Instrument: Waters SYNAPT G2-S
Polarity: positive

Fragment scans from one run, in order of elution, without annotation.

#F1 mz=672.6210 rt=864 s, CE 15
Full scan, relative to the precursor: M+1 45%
m/z:
672.6213,573.4732,658.5665,586.0787,567.6432,647.4625,335.1654,651.9339,502.3579,377.2582,283.2546,225.1644,291.8484,643.0114
relative abundance:
1000,10,8,7,7,7,6,6,6,6,6,5,5,5

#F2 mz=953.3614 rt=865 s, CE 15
m/z:
953.3590,946.1573,940.8660,951.0869,129.1030,949.0860,942.2830,950.7802,942.0693,944.6021,951.3447,897.7457,86.0970,950.5770
relative abundance:
1000,456,435,413,403,372,356,341,340,327,312,301,276,275

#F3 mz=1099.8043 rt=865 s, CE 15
m/z:
1099.7988,1095.9666,1097.1859,1035.0726,1005.7941,1097.4771,1097.2834,1086.5663,1081.8198,1079.3247,1026.1455,1048.5828,1081.7336,1066.1554
relative abundance:
1000,203,198,192,180,170,152,144,135,133,130,120,117,115

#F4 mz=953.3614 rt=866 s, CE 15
m/z:
953.3613,951.7153,717.4247,824.9896,940.5534,940.6964,942.5671,129.1026,932.2227,86.0950,951.2132,950.0217,717.9258,949.2142
relative abundance:
1000,313,262,251,215,192,191,177,177,170,170,165,159,151

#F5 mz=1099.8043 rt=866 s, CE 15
m/z:
1099.8035,1091.0303,1097.0493,1094.1190,824.4942,1097.5756,1097.7029,1090.8232,1095.5691,1081.2480,1037.8923,1049.0820,1089.9025,1048.0785
relative abundance:
1000,138,136,118,117,107,94,84,82,81,80,80,77,76

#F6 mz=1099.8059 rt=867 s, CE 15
m/z:
1099.7997,1097.6656,1089.9379,824.4847,1097.9972,1048.5798,1096.5127,1097.3984,1048.0730,1094.7379,1068.6453,1096.8907,1063.0183,631.4054
relative abundance:
1000,175,158,139,133,120,119,116,114,108,106,105,103,102

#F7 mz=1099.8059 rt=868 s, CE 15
m/z:
1099.8030,1098.0911,717.4286,824.4889,1097.2117,1021.6071,1048.0732,1097.6499,1048.5760,1085.0696,1096.9641,1097.2654,1096.2908,1096.6628
relative abundance:
1000,143,138,138,121,116,109,101,101,100,89,87,84,81

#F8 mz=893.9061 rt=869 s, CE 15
m/z:
129.1019,824.4868,825.4968,893.9015,888.2378,891.4056,631.4042,84.0804,86.0961,717.4283,891.7640,120.0799,774.4684,717.9279
relative abundance:
1000,870,746,713,631,565,550,546,535,524,469,442,435,432

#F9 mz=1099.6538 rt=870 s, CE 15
m/z:
1099.6545,1097.3235,1097.3571,824.9915,1097.6555,824.4907,1096.0856,1048.0787,1098.0566,1048.5826,953.7999,1021.5912,1091.3986,1098.0881
relative abundance:
1000,411,327,269,183,180,166,166,158,158,155,153,145,136

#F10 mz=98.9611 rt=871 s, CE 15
m/z:
59.3538
relative abundance:
1000

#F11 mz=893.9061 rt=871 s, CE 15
m/z:
890.5966,129.1021,717.4294,891.8512,824.9937,893.9077,717.9302,824.4912,84.0452,891.7703,871.9191,890.5095,892.3784,774.4722
relative abundance:
1000,924,749,710,704,702,633,550,517,502,470,470,455,444

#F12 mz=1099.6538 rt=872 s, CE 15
m/z:
1099.6490,1097.7120,1081.4880,1093.2856,1021.7391,1098.0013,1097.3816,1066.7372,785.8039,1085.9368,828.8528,1085.6970,1097.5814,1077.9039
relative abundance:
1000,552,528,442,438,416,401,318,317,278,270,269,267,266

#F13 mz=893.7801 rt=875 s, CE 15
m/z:
717.4243,129.1019,893.7844,92.9392,84.0807,893.7677,87.0475,838.1231,795.4178,717.9264,874.9604,790.5505,888.4700,86.0966
relative abundance:
1000,766,744,734,722,719,663,631,615,572,536,512,479,477

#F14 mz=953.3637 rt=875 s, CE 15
m/z:
953.3604,129.1015,940.6876,824.4972,941.5312,631.4078,939.7918,949.0796,950.1477,941.8200,824.9888,941.7718,941.9141,951.0737
relative abundance:
1000,197,160,155,151,150,139,129,128,127,124,119,118,112

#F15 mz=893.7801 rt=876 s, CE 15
m/z:
824.4894,129.1017,717.4218,885.4786,880.6927,893.7706,885.5144,889.8410,890.0159,665.3635,880.4990,891.9674,882.0660,883.3364
relative abundance:
1000,827,736,637,620,606,590,567,526,519,503,496,492,489

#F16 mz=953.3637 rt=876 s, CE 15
m/z:
953.3546,951.5211,824.4906,933.0015,942.0204,717.4223,940.8855,950.0032,129.1018,717.9279,869.2103,941.8234,951.0182,890.0111
relative abundance:
1000,423,369,352,337,335,312,306,300,285,273,262,257,256

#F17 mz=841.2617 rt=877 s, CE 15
m/z:
129.1022,824.9937,84.0802,839.3180,120.0811,838.3240,717.4310,717.9290,839.5557,821.0413,699.0527,217.2782,86.0962,838.2617
relative abundance:
1000,818,783,584,571,525,514,467,467,448,428,407,395,388

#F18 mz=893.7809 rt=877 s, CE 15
m/z:
893.7775,852.2459,854.0591,824.9918,803.4017,790.2019,889.8990,129.1015,857.8243,831.5765,717.4295,824.4828,86.0967,892.0220
relative abundance:
1000,297,296,292,289,284,280,269,267,263,253,228,219,203

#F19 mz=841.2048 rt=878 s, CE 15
m/z:
824.4890,717.9341,813.0429,717.4264,111.9077,86.0962,129.1014,627.6934,710.4379,84.0800,820.8448,120.0802,773.9634,837.9633
relative abundance:
1000,879,878,835,825,814,740,720,692,676,622,604,591,562

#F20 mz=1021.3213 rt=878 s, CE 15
m/z:
1021.3187,1019.3958,1017.1805,1008.9191,959.7150,953.7438,1006.3774,1019.6863,957.2731,824.4872,868.4058,1015.0383,924.4480,1019.8091
relative abundance:
1000,225,183,175,147,139,112,112,104,102,100,99,99,93

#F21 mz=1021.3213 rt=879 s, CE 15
m/z:
1021.3192,1019.0203,1015.4647,1002.6729,1017.6357,981.5186,1019.2386,913.3550,1009.2325,1006.2529,1009.5555,1009.0886,1019.4904,1018.2465
relative abundance:
1000,294,284,267,247,226,216,214,200,199,199,196,185,182

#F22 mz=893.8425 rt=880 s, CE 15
m/z:
869.0737,129.1015,880.9805,889.7736,830.7851,859.0041,841.4340,753.8178,829.3214,717.4296,866.3827,839.0956,824.9989,824.4909
relative abundance:
1000,893,835,826,803,722,711,613,565,544,533,531,528,509

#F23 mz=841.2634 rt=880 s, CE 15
m/z:
129.1013,839.6121,84.0801,828.5673,830.3720,124.8748,805.8080,837.5611,824.4875,826.5080,826.5823,824.9951,814.6508,830.2576
relative abundance:
1000,864,637,633,625,604,604,562,547,542,536,495,477,471

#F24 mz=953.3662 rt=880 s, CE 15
m/z:
953.3596,939.3557,240.7948,932.4118,934.9985,940.9874,824.4948,841.1057,948.3408,948.2720,950.4486,949.6318,891.0140,942.2862
relative abundance:
1000,309,183,175,171,159,158,155,153,144,143,139,135,134

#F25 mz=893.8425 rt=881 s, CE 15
m/z:
893.8440,775.9769,824.9948,884.3074,631.9004,887.7143,875.4780,882.4509,890.8398,890.0099,129.1024,881.1923,886.9444,890.7762
relative abundance:
1000,970,597,547,451,449,446,420,400,398,378,367,366,362

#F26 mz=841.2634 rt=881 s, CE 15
m/z:
841.2628,129.1018,820.7944,824.4968,838.4214,699.3927,833.8206,717.4240,86.0960,824.5248,839.4344,819.9086,827.4871,838.9084
relative abundance:
1000,859,638,586,552,512,500,499,498,498,498,495,436,430

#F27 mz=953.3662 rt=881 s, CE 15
m/z:
953.3635,941.9996,939.9186,129.1016,925.8671,949.0812,918.9890,942.0695,688.9736,824.4882,754.7745,923.7827,942.6495,939.6910
relative abundance:
1000,711,685,643,596,580,579,563,549,516,508,498,483,475

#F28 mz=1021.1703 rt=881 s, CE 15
m/z:
1021.1693,983.5347,973.1131,990.5251,1018.4438,805.1711,1017.2979,937.8506,824.5016,968.0245,84.0802,836.5886,1007.7665,1018.5650
relative abundance:
1000,894,882,856,851,755,748,715,693,692,662,636,631,629

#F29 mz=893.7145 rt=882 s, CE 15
m/z:
796.8508,815.9191,717.9240,878.5450,890.5157,839.4659,877.6661,793.4673,865.7264,891.9018,717.4313,860.7787,879.4495,890.7870
relative abundance:
1000,846,715,625,613,606,551,499,496,493,476,470,469,469

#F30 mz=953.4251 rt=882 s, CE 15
m/z:
949.8280,922.6962,940.4230,953.4190,939.9595,928.4772,943.5237,717.4249,941.8527,953.4342,824.4940,857.6304,914.9740,951.1628
relative abundance:
1000,914,890,847,673,645,532,530,530,528,506,487,479,447

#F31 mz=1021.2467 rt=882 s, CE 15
m/z:
1021.2408,1010.5502,831.5729,1011.1560,1014.4626,997.5602,1017.5121,825.0000,1004.7050,824.4969,1011.9594,998.6839,826.8992,1003.0616
relative abundance:
1000,465,355,287,227,224,220,217,217,215,213,210,200,199

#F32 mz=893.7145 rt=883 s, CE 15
m/z:
893.7017,891.2469,713.5151,858.6898,881.3820,824.4960,129.1027,717.9250,699.3790,891.8257,891.6406,882.8930,864.3291,879.7736
relative abundance:
1000,787,783,747,721,712,647,632,599,583,575,563,520,506

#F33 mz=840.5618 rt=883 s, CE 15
m/z:
837.2134,283.8568,829.4955,831.7554,838.1978,550.3307,818.3535,627.6927,796.3023,804.1479,831.3170,717.4266,826.3704,520.0372
relative abundance:
1000,988,687,664,656,647,583,566,566,556,538,530,520,500

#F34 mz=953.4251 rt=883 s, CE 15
m/z:
953.4240,951.6360,900.4598,912.5812,926.2365,951.5109,932.0622,936.3745,926.4782,824.5006,871.6915,937.2430,949.4349,951.1590
relative abundance:
1000,547,473,454,431,429,396,357,323,320,300,298,295,280

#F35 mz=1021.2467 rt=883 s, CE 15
m/z:
938.2435,953.2943,1019.2912,1016.9763,956.6035,979.4307,975.1468,953.0588,824.4879,973.8109,978.2797,1009.0930,1019.6310,1004.5999
relative abundance:
1000,887,857,833,762,728,715,518,516,513,510,508,508,478

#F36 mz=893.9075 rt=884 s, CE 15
m/z:
872.4792,891.7004,885.4172,891.6049,879.1973,893.9133,869.8724,794.5220,793.6905,868.4933,888.4456,753.6078,887.5721,752.8039
relative abundance:
1000,684,526,498,494,471,444,440,439,435,423,401,387,384

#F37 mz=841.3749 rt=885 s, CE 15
m/z:
773.9633,574.8636,520.0321,729.9027,575.3576,813.2120,461.7230,717.9272,70.0651,676.2596,292.1264,824.4953,817.9348,129.1000
relative abundance:
1000,816,782,726,709,693,682,654,637,625,581,581,570,565

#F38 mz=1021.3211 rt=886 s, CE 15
m/z:
692.9883,761.7584,1021.3202,850.5782,881.4951,770.7588,980.5054,989.7759,614.3092,949.5455,717.9270,247.0688,998.3797,993.0136
relative abundance:
1000,817,791,780,591,543,543,527,425,419,403,398,398,387

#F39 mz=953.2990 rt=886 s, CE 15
m/z:
753.2659,596.6905,784.8526,890.5225,717.9287,472.2233,732.4924,129.1016,768.4570,860.7746,175.1007,657.2915,905.8743,911.8063
relative abundance:
1000,875,523,510,498,448,444,410,389,381,376,368,360,352

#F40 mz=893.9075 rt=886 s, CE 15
m/z:
853.4211,794.7867,631.4005,824.9836,537.0456,804.4529,824.4866,599.7864,799.4046,742.7422,791.6938,129.1001,774.2051,717.4117
relative abundance:
1000,844,839,656,645,565,543,532,489,473,473,464,462,457

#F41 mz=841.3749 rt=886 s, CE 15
m/z:
824.4914,739.0068,659.3413,763.8905,217.1326,773.9628,517.3133,129.1010,136.0746,796.4020,774.9700,661.1870,578.0812,651.3933
relative abundance:
1000,693,678,673,600,585,567,527,522,478,464,463,449,419

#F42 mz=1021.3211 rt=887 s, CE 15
m/z:
1019.3322,839.6731,1005.0064,1012.3024,615.2792,727.4156,890.5228,136.0799,844.1712,531.2041,551.6671,825.4918,728.5593,905.1748
relative abundance:
1000,802,765,604,594,578,556,412,401,380,374,369,364,364

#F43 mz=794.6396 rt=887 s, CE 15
m/z:
129.1012,717.4118,565.6475,666.0427,215.1399,126.9948,478.7258,618.4238,724.0539,636.5556,773.9641,744.3478,792.8717,699.0566
relative abundance:
1000,799,761,742,660,591,566,566,566,560,556,547,509,507

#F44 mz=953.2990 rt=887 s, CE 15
m/z:
739.0837,288.1084,940.8409,879.6011,729.4023,84.0811,924.0007,773.0294,761.4716,129.1018,302.1425,595.2994,717.4164,774.4689
relative abundance:
1000,888,848,819,781,773,629,568,515,500,477,477,462,455

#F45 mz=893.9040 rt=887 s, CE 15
m/z:
803.2875,861.9946,884.3047,888.7452,877.8109,893.9001,883.1545,822.8225,886.5831,870.7233,877.5668,867.3563,872.1174,841.5353
relative abundance:
1000,900,798,765,701,686,663,613,599,590,565,559,539,526

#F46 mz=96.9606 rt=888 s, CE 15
m/z:
92.5842
relative abundance:
1000

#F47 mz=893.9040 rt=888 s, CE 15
m/z:
717.4271,773.9694,824.9963,667.9162,857.3287,631.8287,699.7292,864.1723,129.1005,843.8856,677.8188,708.1730,859.9355,129.0655
relative abundance:
1000,636,490,478,474,419,391,379,375,364,360,360,348,340

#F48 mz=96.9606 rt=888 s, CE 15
m/z:
70.9843
relative abundance:
1000

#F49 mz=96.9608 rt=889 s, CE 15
m/z:
76.8985,65.9806,83.0945,53.9361,58.0864
relative abundance:
1000,940,871,522,522

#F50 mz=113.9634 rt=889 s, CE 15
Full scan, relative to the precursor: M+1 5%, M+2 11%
m/z:
71.3730,107.7171
relative abundance:
1000,89

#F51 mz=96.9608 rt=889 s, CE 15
m/z:
69.9072
relative abundance:
1000

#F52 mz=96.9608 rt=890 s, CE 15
m/z:
69.6607,82.6087,83.3741,73.3805,59.8481,94.5110,52.1638,60.8374,94.8574,86.1237,67.1198,55.7780
relative abundance:
1000,998,587,400,385,320,267,253,240,220,213,187

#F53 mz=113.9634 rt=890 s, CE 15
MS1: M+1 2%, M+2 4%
m/z:
63.0897,52.6523,72.9360,81.9379
relative abundance:
1000,793,769,654

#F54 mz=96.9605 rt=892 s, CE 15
m/z:
76.0117,78.9996,91.9427,89.0024
relative abundance:
1000,894,854,583

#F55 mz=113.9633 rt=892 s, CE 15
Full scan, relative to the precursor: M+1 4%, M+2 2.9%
m/z:
77.2199,102.2687,94.5053,98.4372
relative abundance:
1000,450,374,341

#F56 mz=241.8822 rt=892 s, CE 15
m/z:
106.9530,140.8727,139.8652,174.8653,172.8596,58.0875,149.8614,141.8751,212.0938,215.0815,216.8224
relative abundance:
1000,308,251,231,149,138,123,108,92,77,77

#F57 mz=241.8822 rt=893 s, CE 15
m/z:
198.0983,220.1174,156.8651,101.9345,162.9122,116.0447,177.8810,187.1213,156.8896,151.9209,157.9772,162.9662,114.9687
relative abundance:
1000,1000,943,886,651,628,628,628,571,543,543,486,400

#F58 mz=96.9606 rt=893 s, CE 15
m/z:
59.5710,85.5587,54.3033,86.0176,50.1451,67.7678,72.9356,94.6617,54.3175,53.6658,50.7119,62.3773,64.2215,88.4460
relative abundance:
1000,974,973,864,508,356,324,314,288,260,243,233,226,206

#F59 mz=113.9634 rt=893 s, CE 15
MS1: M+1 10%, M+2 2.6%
m/z:
83.5829,97.7904
relative abundance:
1000,646

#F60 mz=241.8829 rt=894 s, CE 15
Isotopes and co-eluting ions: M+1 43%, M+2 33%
m/z:
225.7771,172.8618,175.9192,140.8739,72.9360,163.9236,114.9571,123.0116,144.9075,167.1058,174.1303,202.8733,141.9563,155.8599
relative abundance:
1000,573,447,379,350,301,230,223,214,214,184,184,175,173

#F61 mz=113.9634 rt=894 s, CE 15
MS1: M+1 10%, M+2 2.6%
m/z:
52.1676,72.9374
relative abundance:
1000,826

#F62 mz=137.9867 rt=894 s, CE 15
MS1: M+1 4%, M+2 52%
m/z:
98.9601
relative abundance:
1000

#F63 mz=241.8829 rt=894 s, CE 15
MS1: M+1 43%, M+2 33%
m/z:
113.9633,155.8584,162.8179,130.8896,172.8624,161.0896,174.8608,173.0799,119.0611,158.0780,160.0603,116.9764,140.8751,153.8641
relative abundance:
1000,946,811,757,757,729,703,622,593,567,567,541,541,541

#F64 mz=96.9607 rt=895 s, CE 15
m/z:
81.3561,55.5696,69.6857,84.7734,62.0942,80.0474
relative abundance:
1000,930,526,526,439,386

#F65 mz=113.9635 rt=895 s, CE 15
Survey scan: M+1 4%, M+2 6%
m/z:
88.1546,62.6092,82.7156,58.0997
relative abundance:
1000,541,500,311

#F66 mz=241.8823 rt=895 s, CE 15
m/z:
113.9633,140.8716,156.8601,184.8649,139.1250,173.8588,137.8755,173.8696,143.8801,144.8657,169.9110,174.0773,156.8682,172.9128
relative abundance:
1000,940,845,720,700,600,580,520,500,480,460,440,435,400

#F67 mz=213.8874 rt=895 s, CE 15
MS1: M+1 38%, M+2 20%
m/z:
101.9401,128.9190,96.9619,123.9784,111.9239,86.9490,115.0532,144.8668,131.9320,197.0462
relative abundance:
1000,831,754,446,369,338,338,277,215,215

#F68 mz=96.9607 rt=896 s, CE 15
m/z:
93.7012,50.7838,86.6478
relative abundance:
1000,153,113

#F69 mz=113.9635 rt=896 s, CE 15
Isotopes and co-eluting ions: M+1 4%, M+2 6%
m/z:
78.6913
relative abundance:
1000

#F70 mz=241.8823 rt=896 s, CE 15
m/z:
172.8629,185.8975,72.9373,173.8679,174.8640,149.8836,140.8922,184.8805,221.0413,156.8580,141.8842,184.8622,76.0346,202.8251
relative abundance:
1000,793,609,478,478,391,348,304,304,228,217,207,194,174

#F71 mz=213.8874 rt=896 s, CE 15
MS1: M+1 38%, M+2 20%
m/z:
133.9287,133.9243,92.8987,85.9452,157.8587,108.0836
relative abundance:
1000,922,869,797,724,543

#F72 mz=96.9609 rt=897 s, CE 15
m/z:
59.6041,85.4160,92.5206,72.5144,52.3050,55.6571,81.1622
relative abundance:
1000,655,586,571,517,517,517

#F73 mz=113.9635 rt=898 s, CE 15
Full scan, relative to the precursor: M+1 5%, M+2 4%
m/z:
96.1660,89.0389,96.2118
relative abundance:
1000,172,161

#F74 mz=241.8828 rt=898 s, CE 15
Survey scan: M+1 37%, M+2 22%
m/z:
172.9112,134.8944,139.8665,149.8639,113.9631,141.0607,108.0817,142.8992,173.8696,220.8049,184.8609,137.0415,179.9436
relative abundance:
1000,974,974,894,737,684,658,605,526,526,500,368,368

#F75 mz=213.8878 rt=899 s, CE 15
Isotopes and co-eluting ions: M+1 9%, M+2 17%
m/z:
174.0773,154.8722,119.9313,142.1377,140.9595,132.9041,100.9316,90.9030,140.8877
relative abundance:
1000,889,750,750,663,611,556,444,417

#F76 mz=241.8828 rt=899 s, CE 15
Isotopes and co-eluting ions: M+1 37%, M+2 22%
m/z:
140.8736,155.8626,172.8585,143.8636,156.8624,102.9325,137.1062,156.0755,114.9575,170.0693,141.0686,173.0211,218.8340,133.0749
relative abundance:
1000,712,712,500,470,439,409,394,393,364,333,318,316,303

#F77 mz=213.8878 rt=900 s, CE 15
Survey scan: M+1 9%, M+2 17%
m/z:
113.9645,133.9274,84.9392,97.9303,185.1172,173.9827,83.9293,156.8667,136.0403
relative abundance:
1000,610,516,422,375,313,297,297,219

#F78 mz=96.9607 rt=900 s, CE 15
m/z:
51.8175,93.4828,85.6849,82.8054,68.3637,52.7904,64.5164,83.4211,91.7290
relative abundance:
1000,953,734,406,401,391,297,250,234
